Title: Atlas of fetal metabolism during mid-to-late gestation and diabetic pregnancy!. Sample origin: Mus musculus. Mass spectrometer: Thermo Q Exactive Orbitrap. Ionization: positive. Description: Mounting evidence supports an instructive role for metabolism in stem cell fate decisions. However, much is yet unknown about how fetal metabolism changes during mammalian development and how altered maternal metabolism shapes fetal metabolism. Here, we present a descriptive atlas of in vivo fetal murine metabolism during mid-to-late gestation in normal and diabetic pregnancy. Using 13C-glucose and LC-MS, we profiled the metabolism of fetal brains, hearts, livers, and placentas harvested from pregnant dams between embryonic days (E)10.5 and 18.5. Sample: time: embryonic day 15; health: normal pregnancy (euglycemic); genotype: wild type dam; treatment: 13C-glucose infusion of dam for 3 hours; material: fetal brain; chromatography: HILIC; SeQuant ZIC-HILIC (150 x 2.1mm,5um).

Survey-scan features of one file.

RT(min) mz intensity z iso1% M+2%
12.48 212.081 6.2e4 - - -
12.48 147.102 5.9e4 - - -
12.48 811.223 5.8e4 1 41 -
12.48 147.137 4.7e4 - - -
12.48 935.353 3.8e4 1 40 -
12.48 710.218 3.4e4 - - -
12.48 385.243 3.3e4 - - -
12.48 240.049 2.7e4 - - -
12.48 621.191 2.5e4 2 98 -
12.48 112.076 2.4e4 - - -
12.48 262.049 1.9e4 - - -
12.48 130.102 1.9e4 - - -
12.48 129.017 1.9e4 - - -
12.48 74.023 1.9e4 - - -
12.48 154.086 1.5e4 - - -
12.48 84.079 1.4e4 - - -
12.48 652.231 1.2e4 - - -
12.48 84.044 1.1e4 - - -
12.48 187.096 1.1e4 - - -
12.48 226.107 8.3e3 - - -
12.48 113.060 7.9e3 - - -
12.54 425.138 2.0e5 1 16 -
12.54 339.102 2.0e5 1 13 -
12.54 276.070 1.5e5 - - -
12.54 194.044 1.1e5 1 14 -
12.54 147.124 9.6e4 - - -
12.54 286.054 9.4e4 - - -
12.54 258.060 7.6e4 - - -
12.54 679.267 6.6e4 1 25 -
12.54 986.192 6.3e4 - - -
12.54 130.049 3.8e4 - - -
12.54 643.144 3.2e4 - - -
12.54 957.331 3.1e4 - - -
12.54 506.127 3.1e4 - - -
12.54 160.075 2.8e4 - - -
12.54 80.518 2.6e4 - - -
12.54 193.133 2.5e4 - - -
12.54 981.238 2.3e4 - - -
12.54 215.102 2.1e4 - - -
12.54 546.157 2.0e4 - - -
12.54 257.179 1.8e4 - - -
12.54 147.080 1.5e4 - - -
12.54 262.143 1.4e4 - - -
12.54 170.128 1.2e4 - - -
12.54 166.049 1.0e4 - - -
12.60 212.086 1.3e5 - - -
12.60 147.066 1.3e5 - - -
12.60 322.013 7.4e4 - - -
12.60 492.181 7.1e4 - - -
12.60 385.071 7.0e4 1 28 -
12.60 687.109 6.0e4 - - -
12.60 353.117 6.0e4 - - -
12.60 212.114 5.7e4 - - -
12.60 681.097 5.6e4 1 26 -
12.60 533.162 4.6e4 - - -
12.60 251.159 4.2e4 - - -
12.60 490.149 3.7e4 - - -
12.60 367.133 3.2e4 - - -
12.60 212.078 3.1e4 - - -
12.60 322.133 3.1e4 - - -
12.60 492.138 2.9e4 - - -
12.60 571.118 2.9e4 - - -
12.60 247.177 2.6e4 - - -
12.60 833.207 2.4e4 - - -
12.60 813.208 2.1e4 - - -
12.60 216.631 2.0e4 - - -
12.60 186.123 1.4e4 - - -
12.60 211.848 1.2e4 - - -
12.60 330.201 1.2e4 - - -
12.60 240.170 9.1e3 - - -
12.60 180.101 9.1e3 - - -
12.60 129.127 9.0e3 - - -
12.60 250.179 8.0e3 - - -
12.60 136.075 7.6e3 - - -
12.65 212.061 1.5e5 1 7 -
12.65 147.130 1.1e5 - - -
12.65 147.161 1.0e5 - - -
12.65 174.123 7.0e4 - - -
12.65 212.074 6.0e4 - - -
12.65 212.176 4.9e4 - - -
12.65 212.118 4.2e4 - - -
12.65 177.102 3.5e4 - - -
12.65 401.048 3.0e4 - - -
12.65 382.199 2.5e4 - - -
12.65 123.594 2.3e4 - - -
12.65 342.201 1.5e4 - - -
12.65 348.070 1.2e4 - - -
12.65 242.157 9.7e3 - - -
12.65 384.219 9.6e3 - - -
12.65 118.072 8.8e3 - - -
12.71 212.131 7.4e4 - - -
12.71 229.154 3.5e4 - - -
12.71 407.053 3.2e4 - - -
12.71 157.169 2.0e4 - - -
12.71 277.198 1.3e4 - - -
12.71 246.220 1.0e4 - - -
12.71 218.138 9.5e3 - - -
12.71 160.107 7.9e3 - - -
12.76 366.039 1.2e5 1 11 -
12.76 212.136 3.6e4 - - -
12.76 236.072 2.8e4 - - -
12.76 388.021 2.4e4 - - -
12.76 464.016 1.5e4 - - -
12.76 423.030 1.4e4 - - -
12.82 191.076 1.2e5 - - -
12.82 212.105 8.2e4 - - -
12.82 212.108 2.8e4 - - -
12.82 231.068 2.7e4 - - -
12.82 300.193 2.4e4 - - -
12.82 249.066 2.4e4 - - -
12.82 289.052 1.6e4 - - -
12.82 363.045 1.3e4 - - -
12.82 570.996 1.2e4 - - -
12.82 200.127 1.1e4 - - -
12.82 83.061 1.0e4 - - -
12.82 200.183 9.9e3 - - -
12.87 212.127 1.1e5 - - -
12.87 175.058 9.1e4 - - -
12.87 175.182 6.9e4 - - -
12.87 243.136 1.8e4 - - -
12.87 267.058 1.3e4 - - -
12.87 147.168 1.2e4 - - -
12.87 229.199 9.7e3 - - -
12.87 173.128 9.2e3 - - -
12.87 402.162 9.0e3 - - -
12.87 342.168 8.6e3 - - -
12.87 315.148 7.5e3 - - -
12.87 187.107 7.2e3 - - -
12.93 123.040 1.3e5 - - -
12.93 175.150 6.8e4 - - -
12.93 157.108 1.5e4 - - -
12.93 343.205 1.3e4 - - -
12.93 365.187 1.2e4 - - -
12.93 195.064 1.1e4 - - -
12.93 87.079 9.6e3 - - -
12.93 207.124 9.5e3 - - -
12.93 118.100 9.0e3 - - -
12.93 241.085 8.0e3 - - -
12.93 196.117 7.3e3 - - -
12.93 169.085 7.3e3 - - -
12.98 158.092 1.7e5 1 8 -
12.98 349.229 1.2e5 1 14 -
12.98 70.065 5.3e4 - - -
12.98 212.013 3.9e4 - - -
12.98 254.091 3.6e4 - - -
12.98 188.175 2.4e4 - - -
12.98 179.090 1.9e4 - - -
12.98 253.095 1.9e4 - - -
12.98 368.194 1.7e4 - - -
12.98 198.097 1.3e4 - - -
12.98 284.196 1.1e4 - - -
12.98 430.169 1.1e4 - - -
12.98 371.198 9.2e3 - - -
12.98 181.121 6.6e3 - - -
13.04 175.110 1.8e5 - - -
13.04 219.082 1.7e5 1 9 -
13.04 175.179 9.3e4 - - -
13.04 238.114 9.1e4 1 12 14
13.04 219.108 6.8e4 - - -
13.04 295.076 5.8e4 - - -
13.04 371.211 5.7e4 - - -
13.04 257.152 3.4e4 - - -
13.04 213.074 3.4e4 - - -
13.04 317.058 2.9e4 - - -
13.04 130.097 2.9e4 - - -
13.04 259.074 2.5e4 - - -
13.04 408.187 2.5e4 - - -
13.04 277.072 2.0e4 - - -
13.04 393.192 2.0e4 - - -
13.04 235.056 1.5e4 - - -
13.04 317.046 1.3e4 - - -
13.04 354.034 1.2e4 - - -
13.04 295.118 1.2e4 - - -
13.04 200.164 1.1e4 - - -
13.04 180.074 1.1e4 - - -
13.04 295.064 1.1e4 - - -
13.04 172.169 9.1e3 - - -
13.04 353.205 8.2e3 - - -
13.04 232.190 8.2e3 - - -
13.09 175.095 2.1e5 - - -
13.09 175.112 1.8e5 - - -
13.09 175.108 8.9e4 - - -
13.09 212.063 7.1e4 - - -
13.09 175.102 6.2e4 - - -
13.09 237.080 5.6e4 - - -
13.09 175.131 4.0e4 - - -
13.09 275.090 2.8e4 - - -
13.09 235.097 1.6e4 - - -
13.09 709.645 1.6e4 - - -
13.09 313.074 1.3e4 - - -
13.09 391.051 1.1e4 - - -
13.09 249.195 1.0e4 - - -
13.09 211.169 9.3e3 - - -
13.09 144.138 8.3e3 - - -
13.09 124.043 7.6e3 - - -
13.15 255.096 8.1e4 1 13 -
13.15 175.134 5.9e4 - - -
13.15 175.084 3.2e4 - - -
13.15 125.038 2.2e4 - - -
13.15 621.566 1.9e4 - - -
13.15 145.097 9.0e3 - - -
13.15 331.001 7.3e3 - - -
13.15 536.163 7.1e3 - - -
13.20 166.064 3.0e4 - - -
13.20 165.067 2.4e4 - - -
13.20 178.985 1.2e4 - - -
13.20 164.008 1.0e4 - - -
13.20 82.014 1.0e4 - - -
13.20 193.001 9.4e3 - - -
13.20 340.027 9.3e3 - - -
13.20 336.913 9.0e3 - - -
13.20 111.117 7.5e3 - - -
13.20 244.226 7.4e3 - - -
13.20 151.086 7.1e3 - - -
13.26 332.052 8.6e3 - - -
13.26 180.903 8.1e3 - - -
13.26 188.091 7.2e3 - - -
13.32 201.972 2.0e4 - - -
13.32 217.949 1.9e4 - - -
13.32 124.041 1.7e4 - - -
13.32 123.007 7.5e3 - - -
13.32 182.117 6.6e3 - - -
13.32 232.117 6.5e3 - - -
13.37 164.066 2.0e5 1 5 -
13.37 203.006 3.6e4 - - -
13.37 212.108 2.2e4 - - -
13.37 205.004 7.4e3 - - -
13.37 221.073 6.4e3 - - -
13.37 340.039 6.2e3 - - -
13.37 256.982 5.4e3 - - -
13.43 142.948 6.9e4 - - -
13.43 198.123 8.5e3 - - -
13.43 180.086 6.8e3 - - -
13.43 354.022 5.8e3 - - -
13.49 451.117 1.1e5 1 25 10
13.49 212.105 5.7e4 - - -
13.49 473.100 4.3e4 1 29 -
13.49 189.124 3.1e4 - - -
13.49 252.162 2.8e4 2 30 -
13.49 212.010 2.2e4 - - -
13.49 212.136 1.8e4 - - -
13.49 220.924 1.7e4 - - -
13.49 189.122 1.4e4 - - -
13.49 621.692 1.1e4 - - -
13.49 189.169 1.1e4 - - -
13.49 189.065 1.0e4 - - -
13.49 154.086 6.2e3 - - -
13.54 211.116 5.5e4 - - -
13.54 144.113 4.3e4 - - -
13.54 400.221 3.6e4 - - -
13.54 158.921 9.4e3 - - -
13.54 244.032 6.8e3 - - -
13.54 225.122 6.6e3 - - -
13.54 201.123 6.5e3 - - -
13.54 421.320 5.9e3 - - -
13.54 454.868 5.6e3 - - -
13.54 170.128 5.0e3 - - -
13.60 190.131 7.1e4 - - -
13.60 189.126 3.2e4 - - -
13.60 223.953 2.1e4 - - -
13.60 233.098 1.9e4 - - -
13.60 218.983 1.8e4 - - -
13.60 252.129 1.4e4 - - -
13.60 172.107 1.2e4 - - -
13.60 233.123 9.3e3 - - -
13.60 223.985 8.7e3 - - -
13.60 236.112 7.3e3 - - -
13.60 140.021 5.9e3 - - -
13.66 189.163 4.0e4 - - -
13.66 212.118 1.8e4 - - -
13.66 189.108 1.7e4 - - -
13.66 222.920 1.5e4 - - -
13.66 251.095 1.1e4 - - -
13.66 189.154 9.5e3 - - -
13.66 176.961 7.0e3 - - -
13.66 214.179 6.1e3 - - -
13.66 226.179 6.0e3 - - -
13.66 183.974 5.8e3 - - -
13.71 242.998 1.5e4 - - -
13.71 239.931 9.4e3 - - -
13.71 195.974 6.9e3 - - -
13.71 181.122 6.5e3 - - -
13.83 149.059 5.6e3 - - -
13.83 253.146 4.5e3 - - -
13.89 262.887 8.9e4 - - -
13.89 274.958 8.8e4 - - -
13.89 279.913 4.8e4 - - -
13.89 284.869 4.5e4 - - -
13.89 306.851 1.4e4 - - -
13.89 344.927 1.1e4 - - -
13.89 366.909 1.0e4 - - -
13.89 469.019 9.7e3 - - -
13.89 320.927 9.1e3 - - -
13.89 278.861 6.2e3 - - -
13.89 342.200 5.7e3 - - -
13.95 325.895 1.3e4 - - -
13.95 360.904 8.3e3 - - -
13.95 473.974 7.9e3 - - -
13.95 325.883 7.5e3 - - -
13.95 300.843 7.0e3 - - -
13.95 84.081 5.6e3 - - -
13.95 112.076 5.4e3 - - -
13.95 143.070 5.2e3 - - -
13.95 217.081 4.9e3 - - -
14.01 143.048 9.2e3 - - -
14.01 92.071 5.9e3 - - -
14.01 232.190 4.6e3 - - -
14.06 225.019 6.7e3 - - -
14.06 299.257 4.8e3 - - -
14.06 179.010 4.6e3 - - -
14.12 270.180 7.1e3 - - -
14.12 206.138 4.5e3 - - -
14.12 87.056 4.4e3 - - -
14.18 286.200 6.1e3 - - -
14.18 122.096 4.4e3 - - -
14.24 242.906 5.2e3 - - -
14.24 222.111 4.9e3 - - -
14.30 337.897 1.5e5 - - -
14.30 354.924 1.1e5 - - -
14.30 342.853 4.4e4 - - -
14.30 364.835 3.9e4 - - -
14.30 359.879 3.8e4 - - -
14.30 212.074 2.0e4 - - -
14.30 400.894 2.0e4 - - -
14.30 386.816 1.2e4 - - -
14.30 405.848 1.1e4 - - -
14.30 164.091 8.4e3 - - -
14.30 204.159 6.0e3 - - -
14.30 468.856 5.5e3 - - -
14.30 267.975 5.2e3 - - -
14.35 132.076 1.3e5 - - -
14.35 204.122 4.0e4 - - -
14.35 212.115 2.7e4 - - -
14.35 150.058 1.4e4 - - -
14.35 212.069 1.4e4 - - -
14.35 171.992 7.1e3 - - -
14.35 203.052 6.1e3 - - -
14.35 220.117 5.9e3 - - -
14.35 260.009 5.8e3 - - -
14.35 287.220 5.5e3 - - -
14.35 118.090 5.0e3 - - -
14.42 184.133 5.8e3 - - -
14.42 118.082 5.2e3 - - -
14.47 353.205 4.5e3 - - -
14.53 212.177 2.3e4 - - -
14.53 314.178 4.5e3 - - -
14.59 279.092 5.7e3 - - -
14.59 191.127 4.0e3 - - -
14.71 212.124 3.5e4 - - -
14.71 104.059 6.1e3 - - -
14.71 187.132 5.5e3 - - -
14.71 78.956 5.0e3 - - -
14.71 153.050 4.8e3 - - -
14.71 129.091 4.7e3 - - -
14.77 212.174 3.3e4 - - -
14.77 213.064 5.1e3 - - -
14.77 299.257 5.0e3 - - -
14.77 292.907 5.0e3 - - -
14.83 434.890 2.1e4 - - -
14.83 417.863 1.0e4 - - -
14.83 253.146 5.1e3 - - -
14.89 197.008 1.4e4 - - -
14.89 497.886 1.3e4 - - -
14.89 439.845 6.7e3 - - -
14.89 454.868 6.1e3 - - -
14.89 118.050 5.2e3 - - -
14.89 186.185 5.1e3 - - -
14.89 450.009 4.8e3 - - -
14.89 88.058 4.3e3 - - -
14.94 432.885 7.1e3 - - -
14.94 136.946 6.3e3 - - -
14.94 103.087 5.8e3 - - -
14.94 226.107 5.4e3 - - -
14.94 354.022 5.2e3 - - -
15.01 209.068 2.0e4 - - -
15.01 106.971 5.2e3 - - -
15.06 81.017 5.2e3 - - -
15.06 260.009 4.8e3 - - -
15.06 138.066 4.2e3 - - -
15.12 288.252 5.7e3 - - -
15.18 212.061 6.3e4 - - -
15.24 193.094 4.1e4 - - -
15.24 174.148 6.1e3 - - -
15.24 406.221 4.9e3 - - -
15.24 205.118 4.5e3 - - -
15.24 275.057 4.4e3 - - -
15.24 76.040 4.2e3 - - -
15.30 212.066 1.6e4 - - -
15.30 287.220 6.0e3 - - -
15.30 252.048 5.4e3 - - -
15.30 193.143 5.3e3 - - -
15.30 128.081 4.9e3 - - -
15.30 198.148 4.8e3 - - -
15.30 340.040 4.6e3 - - -
15.30 353.205 4.5e3 - - -
15.30 216.047 4.5e3 - - -
15.30 272.257 3.9e3 - - -
15.35 710.218 6.8e3 - - -
15.41 212.125 4.6e4 - - -
15.41 212.012 3.5e4 - - -
